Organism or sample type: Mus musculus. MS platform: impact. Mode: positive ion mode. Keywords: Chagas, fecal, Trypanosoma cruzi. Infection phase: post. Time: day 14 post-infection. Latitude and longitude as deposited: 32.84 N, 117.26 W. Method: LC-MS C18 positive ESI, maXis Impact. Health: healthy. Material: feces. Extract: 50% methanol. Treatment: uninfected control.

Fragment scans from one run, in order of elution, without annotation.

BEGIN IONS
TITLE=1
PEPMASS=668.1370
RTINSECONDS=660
117.096 548
157.109 253
157.125 197
175.137 418
186.128 314
233.178 219
313.202 346
331.211 250
351.227 280
371.243 313
380.249 592
380.751 261
389.253 815
390.259 188
409.270 831
409.771 333
429.286 204
438.291 871
438.791 398
447.294 999
448.296 255
467.311 732
467.814 390
496.332 623
496.834 333
505.337 826
506.339 261
525.353 452
525.855 266
554.374 269
563.378 728
564.381 253
583.395 182
621.421 811
622.424 316
END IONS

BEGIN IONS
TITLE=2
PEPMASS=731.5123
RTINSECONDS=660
99.085 40
117.096 82
157.126 47
175.138 56
186.128 41
347.206 42
380.251 41
388.247 44
389.253 56
405.248 52
409.270 63
417.266 82
417.770 39
438.291 48
446.286 82
447.294 92
460.304 36
463.289 55
467.312 54
475.308 77
475.810 36
496.334 45
504.330 75
505.336 69
521.333 38
525.354 36
533.352 61
533.851 42
562.371 44
563.379 67
621.421 71
637.414 37
679.461 71
680.464 37
695.456 58
731.502 999
END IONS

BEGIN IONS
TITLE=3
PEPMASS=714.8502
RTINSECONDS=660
99.086 407
115.080 402
117.095 999
157.108 315
157.128 477
175.136 834
215.150 314
233.179 570
361.223 504
380.249 350
389.255 421
395.256 451
409.270 489
419.267 550
424.275 554
438.289 491
447.292 948
453.298 508
467.313 442
477.306 449
482.315 365
505.337 679
511.338 406
511.839 308
535.347 529
540.357 314
563.376 561
593.386 489
621.422 586
651.428 398
667.458 542
667.794 473
668.121 334
679.461 710
709.472 442
711.818 361
END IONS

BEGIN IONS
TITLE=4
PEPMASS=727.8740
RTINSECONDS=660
87.050 431
99.085 475
115.080 428
117.096 999
157.127 491
175.137 916
233.178 558
347.207 461
380.251 502
388.247 489
389.254 781
405.248 626
409.270 798
417.268 679
424.275 399
438.291 624
446.287 833
447.294 965
463.290 644
467.313 607
475.309 731
496.333 408
504.331 659
505.336 824
521.332 426
533.348 564
562.371 598
563.378 619
579.371 489
621.420 811
637.414 539
679.461 808
695.456 613
725.482 423
725.822 460
726.158 435
END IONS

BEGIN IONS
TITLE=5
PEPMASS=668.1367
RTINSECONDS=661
117.096 515
157.109 207
157.125 192
175.136 430
186.128 277
233.178 207
313.201 357
331.212 307
342.222 187
351.228 319
371.242 298
380.248 627
380.750 278
389.253 839
409.269 748
409.771 322
429.285 193
438.290 903
438.791 431
447.295 999
448.298 245
467.310 788
467.813 394
496.331 626
496.833 364
505.335 843
506.339 295
525.352 434
525.853 270
554.372 279
554.872 194
563.377 792
564.379 213
621.418 911
622.423 341
END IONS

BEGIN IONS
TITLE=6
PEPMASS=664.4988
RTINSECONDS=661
99.085 145
117.096 487
157.108 206
157.126 218
175.137 440
186.128 244
233.178 224
313.201 318
331.212 217
342.221 155
351.228 290
371.242 256
380.248 470
380.749 183
389.253 726
390.257 155
409.269 642
409.770 268
429.285 143
438.290 675
438.792 301
447.294 999
448.297 222
467.310 604
467.812 290
496.332 498
496.833 260
505.336 895
506.338 211
525.352 340
525.855 185
554.374 211
563.377 785
564.381 228
621.418 852
622.421 272
END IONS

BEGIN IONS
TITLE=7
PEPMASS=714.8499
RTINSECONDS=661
99.085 531
115.080 428
117.096 999
157.125 443
175.137 918
186.128 315
233.178 573
361.222 513
380.249 399
389.252 603
395.252 457
409.269 529
409.773 315
419.262 615
424.273 578
424.777 330
438.291 583
447.293 947
453.295 774
467.310 450
477.305 541
482.316 704
496.329 385
505.333 697
511.334 516
511.839 311
525.353 305
535.347 499
563.378 731
569.379 320
593.387 621
621.418 523
651.431 607
667.790 362
679.460 703
709.473 746
END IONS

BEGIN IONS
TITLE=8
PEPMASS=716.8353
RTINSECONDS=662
117.096 809
157.109 441
157.125 511
175.137 736
233.179 455
361.220 421
366.232 463
380.249 616
389.252 748
395.254 798
409.269 845
419.264 674
424.275 776
424.774 422
438.291 779
438.793 423
447.294 999
453.294 844
453.796 417
467.313 664
477.306 591
482.319 832
482.819 526
496.331 604
505.336 798
511.335 677
511.839 446
525.351 418
535.343 456
540.357 549
563.375 774
621.421 681
651.431 524
679.462 870
680.468 447
709.474 700
END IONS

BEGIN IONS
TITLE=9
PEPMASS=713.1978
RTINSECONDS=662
99.085 370
115.080 293
117.095 999
157.127 489
175.137 764
233.179 482
361.223 410
366.234 335
380.248 472
389.251 634
395.255 602
409.270 530
419.262 650
424.275 678
438.289 609
438.789 300
447.293 744
453.297 772
453.797 302
467.310 497
477.306 467
482.316 668
496.331 331
505.335 659
511.339 510
525.353 329
535.346 419
540.357 370
563.378 527
569.379 311
593.388 467
621.417 612
651.428 577
667.457 291
679.460 637
709.469 758
END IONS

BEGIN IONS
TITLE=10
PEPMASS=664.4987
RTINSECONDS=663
99.086 245
117.096 647
157.109 199
157.126 210
175.137 436
186.128 211
233.179 220
313.201 310
331.213 279
351.227 267
371.243 267
380.249 493
380.750 149
389.253 758
390.257 181
409.269 678
409.770 274
429.284 172
438.291 666
438.792 290
447.294 999
448.298 246
467.310 652
467.813 282
496.331 503
496.834 230
505.335 893
506.340 234
525.352 400
525.853 213
554.372 263
563.377 809
564.380 222
583.392 144
621.419 851
622.422 284
END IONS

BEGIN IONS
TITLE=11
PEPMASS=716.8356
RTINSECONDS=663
99.087 458
117.095 894
157.127 421
175.137 622
361.221 487
366.232 528
380.249 687
389.254 689
395.254 742
409.270 713
419.262 619
424.275 918
424.775 456
438.290 944
447.294 912
453.296 999
453.797 501
467.312 821
477.305 578
482.316 948
482.819 474
496.332 609
505.336 761
511.337 673
511.839 437
525.355 419
535.344 422
540.357 491
540.860 419
563.376 727
569.378 432
593.386 541
621.420 839
651.431 678
679.459 805
709.471 843
END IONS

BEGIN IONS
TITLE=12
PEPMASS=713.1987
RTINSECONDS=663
99.085 443
117.096 999
157.127 437
175.137 752
233.178 489
313.201 370
361.222 471
380.248 446
389.254 572
395.253 601
409.268 639
419.263 643
424.275 736
431.281 360
438.291 556
447.295 959
453.296 660
467.312 620
477.304 698
482.316 786
482.817 361
496.331 547
505.335 798
511.337 616
511.840 351
535.348 515
540.359 535
540.859 387
563.375 695
569.379 400
593.388 650
621.418 630
651.429 719
679.460 642
709.472 795
710.474 331
END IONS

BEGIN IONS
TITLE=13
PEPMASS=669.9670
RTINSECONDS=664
667.457 859
667.791 999
668.126 607
668.460 281
END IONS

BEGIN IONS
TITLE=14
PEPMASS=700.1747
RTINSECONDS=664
99.086 470
115.081 475
117.096 964
157.127 608
175.137 820
186.129 343
233.178 601
371.242 363
375.238 389
380.248 397
389.251 752
402.261 364
409.270 460
431.282 809
433.279 819
438.289 662
447.291 999
460.301 647
489.320 509
491.320 621
496.330 493
505.333 736
518.344 432
525.347 372
547.367 415
549.360 565
563.374 543
607.403 565
621.421 669
665.444 562
679.460 755
696.806 481
697.141 795
697.477 420
697.813 369
698.452 423
END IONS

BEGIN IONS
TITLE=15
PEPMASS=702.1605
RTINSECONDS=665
99.086 421
117.096 999
157.126 495
175.136 500
186.129 366
233.178 397
331.210 366
351.225 389
375.237 740
380.248 582
389.250 669
402.260 804
409.270 689
431.280 595
431.783 456
433.276 794
438.291 637
447.292 828
460.302 820
467.309 574
467.811 528
489.320 666
491.322 508
496.330 520
505.336 776
518.342 669
518.848 381
549.363 537
563.375 749
607.403 484
621.417 648
622.424 391
665.446 624
666.450 367
679.457 720
682.463 458
END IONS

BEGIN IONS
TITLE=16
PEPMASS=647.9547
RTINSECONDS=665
89.065 421
117.095 999
151.092 297
175.137 604
177.116 344
233.175 279
374.231 286
389.249 438
396.245 270
403.249 292
410.260 311
435.255 352
439.278 411
446.285 334
447.289 379
453.295 431
453.794 303
454.291 357
461.297 281
468.306 365
475.306 393
483.308 284
490.314 414
497.319 285
505.333 306
519.334 356
526.339 321
533.347 341
563.367 376
606.399 326
645.672 528
646.434 292
END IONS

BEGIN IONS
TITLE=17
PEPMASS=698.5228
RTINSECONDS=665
99.086 376
115.080 301
117.096 999
157.127 324
175.136 762
186.127 300
233.177 300
373.238 392
375.237 486
380.249 307
389.253 494
402.261 469
409.269 448
431.283 565
433.278 603
438.290 569
447.293 735
460.303 639
460.804 279
467.308 517
489.325 557
489.828 291
491.318 559
496.331 439
505.337 714
518.343 430
525.352 318
547.366 478
549.360 454
563.376 533
607.401 698
621.418 637
665.443 662
679.459 612
696.806 298
END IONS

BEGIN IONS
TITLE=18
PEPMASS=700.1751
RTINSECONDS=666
115.080 331
117.096 999
157.127 440
175.137 579
186.127 406
215.149 286
233.177 432
313.202 304
373.241 322
375.236 480
380.250 468
389.252 553
402.259 407
409.269 494
431.282 671
433.278 658
438.291 468
447.293 762
460.302 517
460.803 285
467.311 517
467.814 286
489.324 557
491.316 493
496.332 345
505.334 818
518.345 418
525.351 313
547.365 312
549.360 497
563.377 743
607.406 499
621.418 629
665.446 605
679.462 697
END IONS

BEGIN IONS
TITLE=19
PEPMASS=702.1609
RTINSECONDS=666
99.085 457
117.096 920
157.125 405
175.137 569
186.127 433
233.179 380
373.240 526
375.237 543
380.247 622
389.253 742
402.262 725
409.268 792
431.281 930
433.278 845
438.289 959
447.295 990
460.303 900
460.804 535
467.311 786
467.815 400
489.321 824
491.321 999
496.331 666
496.835 377
505.335 820
518.341 551
518.846 399
525.352 494
547.366 467
549.361 572
563.376 684
607.403 507
621.418 659
665.442 825
679.461 768
END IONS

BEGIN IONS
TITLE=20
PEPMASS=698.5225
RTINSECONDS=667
115.080 376
117.096 881
157.126 430
175.137 742
186.128 369
233.177 397
373.239 443
375.235 452
380.246 618
389.253 649
402.260 497
409.266 699
431.281 610
431.783 298
433.279 803
438.289 628
438.792 342
447.295 999
460.304 914
460.806 369
467.310 645
467.813 311
489.324 494
491.320 611
496.330 460
505.335 779
518.345 569
525.348 311
547.361 318
549.360 559
554.370 314
563.377 635
607.402 599
621.417 812
665.444 630
679.460 759
END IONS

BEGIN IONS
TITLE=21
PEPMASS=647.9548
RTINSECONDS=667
99.085 613
117.095 999
133.091 869
157.127 805
175.138 736
177.114 581
233.180 492
381.235 583
388.239 583
391.237 482
396.244 501
403.249 514
417.273 533
439.281 581
447.283 638
468.301 748
468.803 496
482.317 585
483.308 617
490.315 498
497.320 773
504.327 581
507.314 478
512.331 739
548.358 487
645.427 869
645.929 668
646.426 583
END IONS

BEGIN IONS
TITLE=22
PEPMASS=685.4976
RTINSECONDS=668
99.086 166
115.080 177
117.096 421
157.108 181
157.126 183
175.137 385
186.129 261
233.178 258
313.201 248
380.249 350
389.255 467
409.269 407
409.771 177
438.291 419
438.792 186
447.295 647
467.311 352
467.814 269
496.331 353
496.834 164
505.337 521
525.353 251
554.374 231
563.379 506
621.419 484
622.429 175
667.462 248
667.796 310
679.463 497
680.464 221
681.960 188
682.136 558
682.201 283
682.465 999
682.801 510
683.136 205
END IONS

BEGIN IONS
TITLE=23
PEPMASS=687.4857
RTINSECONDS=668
117.096 801
157.127 285
175.137 452
186.128 370
233.179 303
313.203 261
331.213 365
351.228 360
371.243 365
380.247 560
380.752 285
389.254 876
409.270 825
409.772 324
438.291 936
438.793 486
447.296 903
448.298 266
467.312 976
467.815 473
496.332 837
496.835 471
505.336 819
506.341 311
525.353 562
525.856 263
554.376 407
563.377 715
564.382 311
621.419 703
622.422 282
667.457 690
667.789 806
668.128 463
679.462 999
680.465 293
END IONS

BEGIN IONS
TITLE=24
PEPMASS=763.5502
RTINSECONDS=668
87.049 480
99.085 519
108.090 377
115.081 531
117.096 801
157.127 863
175.138 999
186.128 364
233.176 488
313.199 309
389.253 360
409.266 360
431.282 334
439.281 360
447.292 508
449.277 347
467.313 300
496.331 368
497.322 512
505.335 564
526.349 360
555.365 402
563.386 452
565.359 346
621.423 443
623.395 291
679.465 412
681.443 435
709.475 351
716.157 325
716.493 359
737.507 488
739.482 495
759.848 437
760.184 492
760.516 455
END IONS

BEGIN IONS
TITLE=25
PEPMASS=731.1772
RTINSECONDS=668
87.049 40
99.087 57
115.080 71
117.096 122
133.092 54
157.128 81
175.137 70
233.179 48
388.248 71
409.269 73
417.267 69
438.293 62
446.288 64
447.290 82
463.288 72
467.312 57
475.309 61
496.331 45
504.333 49
505.338 108
521.326 43
533.354 61
563.373 67
621.420 106
679.465 77
686.806 59
687.476 50
701.479 54
701.817 63
716.146 42
727.988 52
729.485 121
731.167 999
END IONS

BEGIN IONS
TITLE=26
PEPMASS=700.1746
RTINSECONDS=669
87.050 341
99.086 356
115.080 392
117.096 999
157.127 343
175.137 756
186.128 348
233.178 439
373.241 446
375.237 544
380.250 496
389.253 649
402.263 704
409.271 621
409.773 324
431.283 779
433.280 778
438.291 648
438.794 331
447.296 923
460.306 765
460.807 347
467.311 554
489.325 732
489.825 354
491.321 724
496.333 485
505.336 779
518.346 467
547.366 402
549.363 672
563.378 739
607.404 742
621.420 781
665.447 833
679.460 831
END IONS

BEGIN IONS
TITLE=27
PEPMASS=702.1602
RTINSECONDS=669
117.096 72
157.126 35
175.137 50
186.129 36
373.242 46
375.239 56
380.250 46
389.254 63
402.263 77
402.764 38
409.271 57
431.283 82
431.785 36
433.278 71
438.292 75
438.794 46
447.296 79
460.305 80
460.805 40
467.311 77
489.324 71
489.826 36
491.323 54
496.332 52
505.338 63
518.346 60
518.849 35
525.353 42
547.367 35
549.363 44
563.380 61
607.405 52
621.420 58
665.445 74
679.462 73
702.150 999
END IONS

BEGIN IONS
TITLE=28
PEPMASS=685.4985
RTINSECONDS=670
115.080 215
117.096 674
157.109 322
157.126 342
175.138 507
186.129 393
233.179 333
313.202 341
331.212 260
351.230 252
371.245 222
380.251 540
380.751 214
389.253 793
409.269 806
438.291 818
438.793 381
447.294 975
448.297 274
467.313 894
467.814 347
496.333 530
496.833 264
505.336 846
506.341 279
525.354 344
554.373 222
563.378 766
564.381 271
621.419 911
622.426 272
679.463 999
680.466 405
682.130 250
682.464 477
682.805 301
END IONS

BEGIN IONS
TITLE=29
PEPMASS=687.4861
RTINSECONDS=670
117.096 643
157.109 218
157.127 274
175.137 419
186.128 375
233.178 261
313.201 284
331.211 272
351.229 398
371.243 272
380.250 666
380.750 267
389.254 836
409.271 880
409.771 394
438.290 900
438.791 403
447.296 987
448.298 283
467.312 999
467.815 470
496.333 723
496.835 439
505.335 724
506.341 250
525.354 480
525.855 255
554.374 391
554.880 244
563.378 668
583.396 242
621.420 859
622.424 340
667.461 217
679.462 987
680.464 414
END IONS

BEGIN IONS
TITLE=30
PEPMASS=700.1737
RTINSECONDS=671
99.085 428
115.080 345
117.096 906
157.126 395
175.137 759
186.130 307
233.178 387
373.241 357
375.238 609
380.249 532
389.252 615
402.264 501
409.270 567
431.283 756
433.279 758
438.290 552
438.792 331
447.295 999
460.303 647
460.806 333
467.312 663
489.325 681
491.321 591
496.332 473
496.835 309
505.337 762
518.346 548
547.365 437
549.362 565
563.379 670
607.404 694
621.419 751
665.445 630
679.462 877
696.713 421
696.966 372
END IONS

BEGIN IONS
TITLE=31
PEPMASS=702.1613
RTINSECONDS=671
117.096 826
175.137 549
313.203 424
373.241 518
375.238 520
380.249 534
389.254 718
402.263 798
409.270 804
431.283 999
431.784 387
433.279 838
438.291 695
438.791 440
447.295 817
460.302 896
460.807 420
467.311 858
467.812 466
489.323 777
489.826 351
491.320 589
496.333 603
496.835 378
505.337 698
518.345 682
525.354 523
547.365 472
549.363 514
563.379 593
607.403 594
621.418 761
665.445 787
679.460 727
680.463 365
END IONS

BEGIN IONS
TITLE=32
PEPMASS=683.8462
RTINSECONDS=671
117.096 516
157.109 236
157.124 250
175.137 401
186.129 296
233.178 327
313.201 315
331.212 205
351.227 257
371.245 279
380.249 559
380.750 236
389.253 704
409.270 745
409.772 344
429.286 204
438.291 834
438.793 350
447.295 999
448.299 208
467.311 756
467.813 335
496.334 647
496.835 299
505.335 775
506.340 184
525.353 441
525.855 243
554.376 325
563.377 767
564.380 208
583.395 200
621.420 842
622.425 282
679.461 892
680.467 366
END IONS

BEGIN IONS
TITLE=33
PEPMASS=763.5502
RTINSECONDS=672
87.050 273
99.086 522
115.081 355
117.096 999
157.110 261
157.126 488
175.137 707
186.129 302
233.178 366
333.193 270
371.243 301
380.248 266
389.252 441
391.231 355
409.268 359
410.258 258
438.289 303
439.280 371
447.295 340
449.274 295
467.314 419
468.300 527
468.799 311
496.827 316
497.327 555
505.335 620
526.343 337
555.367 389
563.378 403
621.417 463
623.401 299
679.461 465
681.438 314
737.500 463
760.177 296
760.519 308
END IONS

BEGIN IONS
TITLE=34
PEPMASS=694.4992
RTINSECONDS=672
87.049 236
99.085 339
108.091 238
115.081 314
117.096 999
157.126 496
175.138 824
186.128 338
233.178 496
313.204 200
373.241 200
375.240 440
380.249 333
389.255 464
402.264 320
409.271 386
431.282 425
433.281 526
438.291 376
447.296 743
460.304 300
467.310 388
489.324 340
491.321 415
496.328 234
505.337 595
518.346 230
547.365 217
549.361 454
563.379 504
564.378 201
607.407 464
621.419 549
665.446 566
679.463 441
692.463 201
END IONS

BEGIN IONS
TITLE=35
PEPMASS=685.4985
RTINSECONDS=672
99.086 218
117.096 626
157.108 226
157.126 263
175.137 497
186.128 301
233.179 300
313.201 270
331.211 274
351.226 237
371.242 234
380.248 486
389.252 660
409.269 612
409.770 247
429.284 202
438.290 759
438.792 316
447.293 999
448.297 265
467.311 642
467.813 361
496.332 526
496.833 324
505.335 893
506.339 250
525.351 399
525.854 263
554.372 276
563.377 805
564.381 236
583.393 201
621.418 901
622.424 297
679.460 926
680.462 294
END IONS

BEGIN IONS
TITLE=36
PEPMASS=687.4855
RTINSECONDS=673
117.096 495
157.109 272
157.125 222
175.137 400
186.128 330
233.178 228
313.200 314
331.211 243
351.227 309
371.244 307
380.248 696
380.750 268
389.252 793
409.268 961
409.771 406
429.283 242
438.290 963
438.792 503
447.294 999
448.296 238
467.310 842
467.813 418
496.331 727
496.833 385
505.334 779
506.338 211
525.353 524
525.853 313
554.372 345
563.376 671
621.417 817
622.422 257
679.459 955
680.460 382
685.705 344
685.956 281
END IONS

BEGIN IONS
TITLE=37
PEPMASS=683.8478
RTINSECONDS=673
99.085 213
117.096 577
157.109 252
157.124 212
175.137 516
186.127 317
233.177 311
313.201 303
331.211 259
351.228 271
371.243 258
380.248 539
380.749 224
389.253 715
409.267 747
409.773 294
438.290 862
438.791 359
447.293 945
448.299 217
467.311 791
467.811 362
496.330 592
496.833 317
505.335 893
506.338 204
525.351 496
525.854 217
554.372 300
563.378 729
564.378 185
583.394 202
621.419 814
622.421 263
679.460 999
680.462 383
END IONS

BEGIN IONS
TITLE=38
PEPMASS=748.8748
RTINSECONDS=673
99.085 475
115.079 369
117.095 999
157.127 628
175.137 648
186.127 335
233.178 560
380.250 372
388.248 316
389.250 375
405.249 432
409.268 321
417.265 436
438.288 468
446.287 435
447.292 691
463.288 449
467.312 525
475.305 382
475.811 328
496.332 347
504.329 378
505.335 509
521.329 332
525.354 304
533.351 370
562.372 344
563.376 454
579.373 352
591.391 297
621.417 521
637.410 409
679.461 499
695.452 385
737.504 546
745.835 291
END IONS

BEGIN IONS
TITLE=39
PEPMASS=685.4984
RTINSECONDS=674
99.086 230
115.080 192
117.096 664
157.109 239
157.126 281
175.138 554
186.129 312
233.178 330
313.202 281
331.213 242
351.229 268
371.245 282
380.249 497
380.751 238
389.253 754
409.270 648
409.772 355
438.291 763
438.792 416
447.296 999
448.299 277
467.312 737
467.815 376
496.333 607
496.833 330
505.337 890
506.340 239
525.354 397
525.853 244
554.375 333
563.378 847
564.381 251
621.420 914
622.423 264
679.462 955
680.464 359
END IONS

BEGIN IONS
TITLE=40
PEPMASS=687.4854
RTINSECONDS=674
117.096 493
157.109 269
175.137 385
186.128 304
233.179 268
313.202 295
331.212 262
351.227 327
371.243 312
380.249 591
380.751 277
389.254 754
409.270 890
409.771 351
438.290 991
438.793 495
447.295 959
467.312 904
467.814 443
496.332 755
496.833 373
505.336 776
506.339 262
525.353 554
525.855 303
554.375 363
563.379 717
564.381 247
583.394 241
621.419 831
622.424 341
679.462 999
680.466 400
685.454 275
685.708 360
685.957 310
END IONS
